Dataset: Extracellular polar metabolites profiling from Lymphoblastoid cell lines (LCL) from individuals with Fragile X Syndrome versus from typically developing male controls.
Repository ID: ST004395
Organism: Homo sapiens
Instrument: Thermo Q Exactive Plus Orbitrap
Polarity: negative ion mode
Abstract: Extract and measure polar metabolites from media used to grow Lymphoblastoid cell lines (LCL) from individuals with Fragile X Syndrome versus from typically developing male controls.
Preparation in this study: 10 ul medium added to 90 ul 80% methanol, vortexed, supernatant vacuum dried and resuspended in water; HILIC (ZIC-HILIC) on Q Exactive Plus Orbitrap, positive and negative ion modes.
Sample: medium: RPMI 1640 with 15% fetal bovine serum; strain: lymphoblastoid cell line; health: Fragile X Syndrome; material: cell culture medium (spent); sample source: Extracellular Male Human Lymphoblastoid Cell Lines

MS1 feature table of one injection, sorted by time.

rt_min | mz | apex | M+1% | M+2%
1.52 | 106.043 | 7.6e4 | - | -
1.52 | 71.012 | 5.3e4 | - | -
1.52 | 135.044 | 4.4e4 | - | -
1.55 | 114.055 | 5.3e4 | - | -
1.55 | 143.915 | 4.5e4 | - | -
1.55 | 152.082 | 4.3e4 | - | -
1.57 | 168.077 | 4.3e4 | - | -
1.57 | 179.988 | 4.3e4 | - | -
1.60 | 117.019 | 1.6e5 | - | -
1.60 | 123.044 | 5.2e4 | - | -
1.62 | 92.928 | 4.4e4 | - | -
1.65 | 107.037 | 9.0e4 | - | -
1.65 | 136.998 | 7.0e4 | - | -
1.69 | 92.994 | 4.8e4 | - | -
1.72 | 174.041 | 7.1e4 | - | -
1.72 | 199.081 | 5.8e4 | - | -
1.72 | 217.084 | 5.6e4 | - | -
1.72 | 163.069 | 4.9e4 | - | -
1.72 | 195.067 | 4.9e4 | - | -
1.72 | 92.013 | 4.8e4 | - | -
1.72 | 215.105 | 4.8e4 | - | -
1.72 | 152.082 | 4.8e4 | - | -
1.74 | 131.043 | 9.6e4 | - | -
1.74 | 170.071 | 6.2e4 | - | -
1.74 | 197.057 | 5.3e4 | - | -
1.74 | 186.066 | 5.2e4 | - | -
1.74 | 176.093 | 4.5e4 | - | -
1.74 | 188.082 | 4.5e4 | - | -
1.74 | 148.070 | 4.4e4 | - | -
1.77 | 136.998 | 7.3e4 | - | -
1.77 | 106.044 | 7.2e4 | - | -
1.77 | 120.032 | 6.2e4 | - | -
1.77 | 131.060 | 5.9e4 | - | -
1.77 | 214.109 | 5.4e4 | - | -
1.77 | 134.054 | 5.3e4 | - | -
1.77 | 146.024 | 5.1e4 | - | -
1.77 | 149.071 | 4.3e4 | - | -
1.79 | 117.020 | 1.7e5 | - | -
1.79 | 106.036 | 7.9e4 | - | -
1.79 | 155.045 | 5.1e4 | - | -
1.79 | 180.041 | 4.9e4 | - | -
1.79 | 151.070 | 4.7e4 | - | -
1.79 | 192.077 | 4.7e4 | - | -
1.79 | 164.065 | 4.7e4 | - | -
1.82 | 143.915 | 5.5e4 | - | -
1.82 | 108.933 | 4.8e4 | - | -
1.82 | 273.111 | 4.5e4 | - | -
1.82 | 332.174 | 8.0e4 | - | -
1.84 | 287.143 | 3.4e5 | 31 | -
1.84 | 280.135 | 2.4e5 | 28 | -
1.84 | 258.122 | 5.6e4 | - | -
1.85 | 274.124 | 2.8e5 | - | -
1.85 | 258.104 | 4.4e4 | 32 | -
1.86 | 272.120 | 2.9e5 | 25 | -
1.86 | 266.120 | 1.7e5 | 23 | -
1.86 | 547.262 | 8.2e4 | 29 | -
1.86 | 195.905 | 7.6e4 | - | -
1.86 | 168.041 | 4.9e4 | - | -
1.87 | 281.125 | 1.6e5 | 38 | -
1.87 | 280.117 | 5.3e4 | - | -
1.89 | 117.020 | 1.7e5 | - | -
1.89 | 274.626 | 7.9e4 | - | -
1.89 | 146.046 | 6.2e4 | - | -
1.89 | 76.987 | 5.5e4 | - | -
1.89 | 222.093 | 5.4e4 | - | -
1.89 | 125.071 | 5.2e4 | - | -
1.89 | 192.077 | 4.8e4 | - | -
1.89 | 124.014 | 4.8e4 | - | -
1.89 | 112.050 | 4.8e4 | - | -
1.89 | 152.082 | 4.7e4 | - | -
1.89 | 112.003 | 4.5e4 | - | -
1.89 | 465.289 | 1.2e5 | 25 | -
1.89 | 467.305 | 8.7e4 | 31 | -
1.89 | 417.211 | 7.8e4 | 41 | -
1.89 | 337.205 | 6.5e4 | - | -
1.91 | 293.179 | 3.5e5 | - | -
1.91 | 279.164 | 1.5e5 | - | -
1.91 | 225.133 | 1.3e5 | - | -
1.91 | 307.195 | 8.6e4 | 35 | -
1.91 | 421.227 | 6.4e4 | - | -
1.91 | 243.899 | 6.0e4 | - | -
1.91 | 189.089 | 5.4e4 | - | -
1.91 | 323.190 | 5.2e4 | - | -
1.91 | 122.054 | 5.0e4 | - | -
1.91 | 367.216 | 4.8e4 | - | -
1.91 | 439.274 | 4.7e4 | - | -
1.91 | 82.953 | 4.7e4 | - | -
1.92 | 309.174 | 1.3e5 | 15 | -
1.92 | 351.221 | 6.0e4 | - | -
1.92 | 295.264 | 6.0e4 | - | -
1.92 | 357.280 | 5.1e4 | - | -
1.92 | 381.232 | 4.8e4 | - | -
1.94 | 329.249 | 4.2e5 | 25 | -
1.94 | 239.130 | 5.1e4 | - | -
1.94 | 331.264 | 2.1e5 | 25 | -
1.94 | 307.264 | 1.1e5 | 24 | -
1.94 | 353.200 | 6.8e4 | - | -
1.94 | 333.280 | 5.3e4 | - | -
1.94 | 307.158 | 4.4e4 | - | -
1.96 | 305.249 | 3.9e5 | 22 | -
1.96 | 269.249 | 3.1e5 | - | -
1.96 | 309.280 | 9.5e4 | - | -
1.96 | 106.048 | 6.1e4 | - | -
1.96 | 255.589 | 6.1e4 | - | -
1.96 | 323.169 | 5.5e4 | - | -
1.96 | 267.144 | 5.3e4 | - | -
1.96 | 102.055 | 4.7e4 | - | -
1.97 | 307.145 | 2.0e5 | 17 | 22
1.97 | 267.233 | 1.8e5 | 29 | -
1.97 | 277.217 | 8.3e4 | - | -
1.97 | 249.186 | 6.7e4 | - | -
1.97 | 301.217 | 6.0e4 | - | -
1.99 | 223.028 | 1.8e5 | - | -
1.99 | 299.259 | 1.6e5 | - | -
1.99 | 189.104 | 1.2e5 | - | -
1.99 | 319.228 | 1.0e5 | 20 | -
1.99 | 293.212 | 5.6e4 | - | -
1.99 | 379.216 | 5.5e4 | - | -
1.99 | 297.280 | 5.3e4 | - | -
1.99 | 231.006 | 5.0e4 | - | -
1.99 | 321.244 | 4.8e4 | - | -
1.99 | 299.149 | 4.4e4 | - | -
1.99 | 241.217 | 2.5e5 | 24 | -
1.99 | 297.244 | 2.4e5 | 20 | -
1.99 | 482.176 | 1.7e5 | 21 | -
1.99 | 269.131 | 1.5e5 | - | -
1.99 | 251.202 | 9.6e4 | - | -
1.99 | 270.252 | 6.0e4 | - | -
1.99 | 251.096 | 6.0e4 | - | -
2.01 | 271.228 | 2.6e5 | 21 | -
2.01 | 252.073 | 2.1e5 | 6 | 16
2.01 | 291.125 | 1.2e5 | 36 | -
2.01 | 313.079 | 1.0e5 | - | -
2.01 | 280.622 | 1.0e5 | - | -
2.01 | 297.047 | 9.9e4 | - | -
2.01 | 218.068 | 9.3e4 | - | -
2.01 | 187.073 | 9.2e4 | - | -
2.01 | 820.573 | 6.9e4 | - | -
2.01 | 399.221 | 6.8e4 | - | -
2.01 | 262.095 | 5.7e4 | - | -
2.01 | 151.070 | 5.7e4 | - | -
2.01 | 178.073 | 5.6e4 | - | -
2.01 | 230.057 | 5.2e4 | - | -
2.01 | 112.014 | 4.8e4 | - | -
2.01 | 239.201 | 4.8e4 | - | -
2.01 | 188.082 | 4.4e4 | - | -
2.01 | 277.145 | 2.4e5 | 19 | -
2.01 | 269.212 | 1.7e5 | - | -
2.01 | 295.228 | 7.1e4 | 21 | -
2.03 | 374.245 | 2.7e5 | 24 | -
2.03 | 241.072 | 2.5e5 | 27 | -
2.03 | 213.186 | 1.7e5 | - | -
2.03 | 225.186 | 1.3e5 | 25 | -
2.03 | 249.078 | 1.3e5 | 35 | -
2.03 | 497.168 | 1.0e5 | 25 | -
2.03 | 106.036 | 8.6e4 | - | -
2.03 | 220.083 | 6.8e4 | - | -
2.03 | 313.239 | 5.0e4 | - | -
2.03 | 286.215 | 4.6e4 | - | -
2.03 | 148.070 | 4.5e4 | - | -
2.04 | 229.054 | 3.0e5 | - | -
2.04 | 351.127 | 1.2e5 | - | -
2.06 | 293.645 | 1.7e5 | 33 | -
2.06 | 482.295 | 1.7e5 | 32 | -
2.06 | 239.060 | 1.7e5 | - | -
2.06 | 215.038 | 1.3e5 | - | -
2.06 | 115.014 | 1.2e5 | - | -
2.06 | 118.003 | 8.7e4 | - | -
2.06 | 126.019 | 8.0e4 | - | -
2.06 | 294.180 | 7.7e4 | - | -
2.06 | 189.041 | 7.0e4 | - | -
2.06 | 219.088 | 6.6e4 | - | -
2.06 | 168.040 | 6.5e4 | - | -
2.06 | 153.066 | 6.2e4 | - | -
2.06 | 96.044 | 5.4e4 | - | -
2.06 | 206.068 | 5.1e4 | - | -
2.06 | 243.196 | 4.3e4 | - | -
2.06 | 247.072 | 4.6e4 | - | -
2.08 | 281.060 | 3.6e5 | 28 | -
2.08 | 315.254 | 1.9e5 | 24 | -
2.08 | 269.140 | 1.4e5 | 24 | -
2.08 | 329.170 | 9.1e4 | 35 | -
2.08 | 197.154 | 8.4e4 | - | -
2.08 | 255.631 | 7.9e4 | - | -
2.08 | 234.064 | 7.6e4 | - | -
2.08 | 413.201 | 7.0e4 | - | -
2.08 | 213.022 | 6.6e4 | - | -
2.08 | 233.154 | 5.7e4 | - | -
2.08 | 114.055 | 4.5e4 | - | -
2.09 | 231.033 | 4.4e4 | - | -
2.11 | 185.154 | 2.1e5 | - | -
2.11 | 763.562 | 1.0e5 | 53 | -
2.11 | 211.133 | 8.0e4 | - | -
2.11 | 294.653 | 6.0e4 | 29 | -
2.11 | 199.133 | 5.2e4 | - | -
2.11 | 365.118 | 9.0e4 | 19 | -
2.11 | 616.472 | 5.0e4 | 50 | -
2.11 | 481.236 | 4.4e4 | - | -
2.13 | 253.145 | 1.3e5 | - | -
2.13 | 151.039 | 1.1e5 | - | -
2.13 | 604.329 | 7.0e4 | 37 | -
2.13 | 371.059 | 5.9e4 | - | -
2.13 | 483.252 | 4.6e4 | - | -
2.14 | 483.170 | 2.6e5 | 28 | -
2.14 | 457.236 | 1.0e5 | 33 | -
2.14 | 501.217 | 8.7e4 | 27 | -
2.16 | 236.078 | 3.1e5 | 9 | 13
2.16 | 188.111 | 2.9e5 | - | -
2.16 | 272.124 | 2.5e5 | - | -
2.16 | 201.022 | 2.0e5 | - | -
2.16 | 169.122 | 1.3e5 | - | -
2.16 | 279.630 | 1.1e5 | - | -
2.16 | 579.391 | 8.6e4 | 34 | -
2.16 | 183.138 | 6.3e4 | - | -
2.16 | 353.233 | 5.3e4 | - | -
2.16 | 280.637 | 5.0e4 | - | -
2.16 | 285.207 | 4.8e4 | - | -
2.16 | 209.154 | 4.6e4 | - | -
2.16 | 433.236 | 4.3e4 | - | -
2.18 | 320.102 | 2.4e5 | - | -
2.18 | 117.020 | 1.8e5 | - | -
2.18 | 172.141 | 9.5e4 | - | -
2.18 | 149.054 | 6.9e4 | - | -
2.18 | 115.002 | 4.6e4 | - | -
2.18 | 127.014 | 4.5e4 | - | -
2.18 | 445.296 | 5.5e4 | - | -
2.18 | 329.233 | 4.9e4 | - | -
2.18 | 496.275 | 4.6e4 | 33 | -
2.20 | 273.132 | 2.8e5 | 27 | -
2.20 | 435.252 | 2.4e5 | 25 | -
2.20 | 131.060 | 7.7e4 | - | -
2.20 | 185.118 | 7.5e4 | - | -
2.20 | 126.030 | 7.0e4 | - | -
2.20 | 149.009 | 7.0e4 | - | -
2.20 | 149.071 | 6.6e4 | - | -
2.20 | 199.006 | 5.9e4 | - | -
2.20 | 463.283 | 5.7e4 | - | -
2.20 | 164.115 | 5.1e4 | - | -
2.20 | 125.071 | 4.9e4 | - | -
2.20 | 272.626 | 4.6e4 | - | -
2.20 | 226.084 | 4.4e4 | - | -
2.21 | 396.087 | 2.7e5 | 17 | -
2.21 | 431.022 | 5.5e4 | - | -
2.21 | 432.312 | 5.3e4 | - | -
2.21 | 395.066 | 4.7e4 | - | -
2.23 | 333.593 | 3.7e5 | - | -
2.23 | 117.033 | 3.2e5 | - | -
2.23 | 437.268 | 2.8e5 | 31 | 4
2.23 | 418.069 | 2.0e5 | 23 | -
2.23 | 171.059 | 1.7e5 | - | -
2.23 | 355.074 | 1.7e5 | 24 | -
2.23 | 158.060 | 1.4e5 | - | -
2.23 | 417.074 | 1.4e5 | - | -
2.23 | 155.107 | 1.2e5 | - | -
2.23 | 407.221 | 1.1e5 | - | -
2.23 | 389.027 | 1.0e5 | - | -
2.23 | 193.048 | 9.8e4 | - | -
2.23 | 174.055 | 8.2e4 | - | -
2.23 | 570.342 | 5.9e4 | 31 | -
2.23 | 296.082 | 5.6e4 | - | -
2.23 | 474.134 | 1.2e5 | 27 | -
2.23 | 689.173 | 6.6e4 | 59 | -
2.25 | 582.342 | 1.8e5 | 36 | -
2.25 | 114.037 | 1.7e5 | - | -
2.25 | 112.998 | 6.9e4 | - | -
2.25 | 155.082 | 5.4e4 | - | -
2.25 | 480.310 | 5.3e4 | - | -
2.26 | 277.018 | 1.5e5 | 14 | -
2.26 | 236.038 | 7.7e4 | - | -
2.26 | 492.127 | 7.4e4 | - | -
2.26 | 381.205 | 4.8e4 | - | -
2.26 | 540.331 | 4.6e4 | 33 | -
2.28 | 163.075 | 1.3e5 | - | -
2.28 | 218.068 | 8.6e4 | - | -
2.28 | 249.078 | 5.8e4 | - | -
2.28 | 246.077 | 5.7e4 | - | -
2.28 | 231.100 | 5.6e4 | - | -
2.28 | 112.050 | 4.8e4 | - | -
2.28 | 410.240 | 1.0e5 | 21 | -
2.28 | 305.097 | 9.3e4 | - | -
2.28 | 494.326 | 6.5e4 | 23 | -
2.28 | 288.255 | 5.7e4 | - | -
2.28 | 329.650 | 4.7e4 | - | -
2.30 | 281.060 | 2.1e5 | 20 | -
2.30 | 407.038 | 1.2e5 | 29 | -
2.30 | 137.071 | 8.2e4 | - | -
2.30 | 146.024 | 5.0e4 | - | -
2.30 | 311.223 | 4.7e4 | - | -
2.30 | 554.310 | 4.5e4 | - | -
2.30 | 615.232 | 2.9e5 | 34 | -
2.30 | 351.033 | 1.8e5 | 25 | -
2.30 | 320.603 | 9.2e4 | - | -
2.32 | 233.093 | 3.3e5 | 11 | -
2.32 | 329.094 | 1.8e5 | - | -
2.32 | 107.049 | 1.2e5 | - | -
2.32 | 392.090 | 1.1e5 | 16 | -
2.32 | 115.920 | 7.5e4 | - | -
2.32 | 84.044 | 5.4e4 | - | -
2.32 | 323.107 | 5.4e4 | - | -
2.32 | 140.071 | 5.0e4 | - | -
2.32 | 271.985 | 4.7e4 | - | -
2.33 | 363.048 | 1.3e5 | 25 | -
2.35 | 242.176 | 3.8e5 | 11 | -
2.35 | 734.148 | 9.5e4 | - | -
2.35 | 141.091 | 8.4e4 | - | -
2.35 | 291.125 | 7.3e4 | 53 | -
2.35 | 725.385 | 6.3e4 | - | -
2.35 | 135.944 | 5.3e4 | - | -
2.35 | 92.994 | 4.7e4 | - | -
2.35 | 362.189 | 1.3e5 | 56 | -
2.37 | 430.144 | 1.2e5 | 26 | -
2.37 | 226.018 | 1.1e5 | - | -
2.37 | 116.070 | 6.0e4 | - | -
2.37 | 351.076 | 4.7e4 | - | -
2.37 | 449.327 | 4.5e4 | 35 | -
2.38 | 391.286 | 1.6e5 | 24 | -
2.38 | 225.007 | 5.5e4 | - | -
2.39 | 89.013 | 2.6e5 | - | -
2.39 | 117.020 | 1.9e5 | - | -
2.39 | 188.093 | 1.4e5 | - | -
2.39 | 347.244 | 1.2e5 | 24 | -
2.39 | 115.029 | 1.2e5 | - | -
2.39 | 197.083 | 1.1e5 | - | -
2.39 | 187.073 | 9.3e4 | - | -
2.39 | 173.117 | 9.2e4 | - | -
2.39 | 159.102 | 9.1e4 | - | -
2.39 | 106.043 | 7.7e4 | - | -
2.39 | 149.082 | 7.4e4 | - | -
2.39 | 141.020 | 7.3e4 | - | -
2.39 | 106.043 | 7.3e4 | - | -
2.39 | 178.073 | 7.3e4 | - | -
2.39 | 142.099 | 7.2e4 | - | -
2.39 | 119.035 | 6.5e4 | - | -
2.39 | 100.998 | 6.5e4 | - | -
2.39 | 146.046 | 6.3e4 | - | -
2.39 | 227.068 | 6.2e4 | - | -
2.39 | 268.095 | 6.1e4 | - | -
2.39 | 174.041 | 5.9e4 | - | -
2.39 | 141.030 | 5.7e4 | - | -
2.39 | 126.019 | 5.4e4 | - | -
2.39 | 126.030 | 5.3e4 | - | -
2.39 | 188.082 | 5.3e4 | - | -
2.39 | 215.057 | 5.2e4 | - | -
2.39 | 181.051 | 5.1e4 | - | -
2.39 | 147.075 | 4.9e4 | - | -
2.39 | 92.013 | 4.8e4 | - | -
2.39 | 109.003 | 4.7e4 | - | -
2.39 | 124.039 | 4.6e4 | - | -
2.42 | 514.285 | 4.1e5 | 31 | -
2.42 | 207.012 | 9.4e4 | - | -
2.42 | 219.088 | 6.6e4 | - | -
2.42 | 285.207 | 6.3e4 | - | -
2.42 | 187.081 | 5.5e4 | - | -
2.42 | 96.044 | 4.9e4 | - | -
2.42 | 263.628 | 4.6e4 | - | -
2.44 | 138.055 | 4.3e5 | - | -
2.44 | 108.044 | 9.4e4 | - | -
2.44 | 228.160 | 7.6e4 | - | -
2.44 | 145.086 | 5.8e4 | - | -
2.44 | 119.048 | 5.4e4 | - | -
2.44 | 199.098 | 5.3e4 | - | -
2.45 | 239.997 | 1.4e5 | - | -
2.45 | 283.192 | 6.3e4 | - | -
2.47 | 203.557 | 3.9e5 | - | -
2.47 | 117.033 | 3.6e5 | - | -
2.47 | 178.087 | 3.0e5 | - | -
2.47 | 174.055 | 2.7e5 | - | -
2.47 | 279.081 | 2.1e5 | - | -
2.47 | 236.038 | 1.4e5 | - | -
2.47 | 860.265 | 1.3e5 | - | -
2.47 | 194.044 | 9.0e4 | - | -
2.47 | 273.171 | 8.6e4 | - | -
2.47 | 240.584 | 8.6e4 | - | -
2.47 | 339.095 | 7.7e4 | 48 | -
2.47 | 255.631 | 7.1e4 | 24 | -
2.47 | 123.044 | 5.7e4 | - | -
2.47 | 313.120 | 4.7e4 | - | -
2.47 | 300.182 | 4.4e4 | - | -
2.47 | 236.093 | 4.5e5 | 15 | -
2.47 | 464.302 | 4.1e5 | 29 | -
2.47 | 429.629 | 3.9e5 | 39 | -
2.47 | 350.118 | 1.5e5 | - | -
2.47 | 255.114 | 1.5e5 | - | -
2.47 | 548.148 | 1.4e5 | 40 | -
2.47 | 509.146 | 8.1e4 | 25 | -
2.47 | 407.130 | 7.8e4 | 46 | -
2.47 | 257.176 | 7.5e4 | - | -
2.47 | 408.123 | 7.3e4 | - | -
2.47 | 350.151 | 6.7e4 | - | -
2.47 | 263.577 | 6.5e4 | - | -
2.47 | 273.125 | 5.6e4 | - | -
2.47 | 228.127 | 5.3e4 | - | -
2.47 | 429.125 | 4.9e4 | - | -
2.47 | 364.134 | 4.6e4 | - | -
2.47 | 405.159 | 4.4e4 | - | -
2.49 | 149.060 | 1.9e5 | - | -
2.49 | 469.144 | 1.6e5 | 24 | -
2.49 | 135.044 | 8.3e4 | - | -
2.49 | 462.286 | 7.4e4 | - | -
2.49 | 261.134 | 7.2e4 | - | -
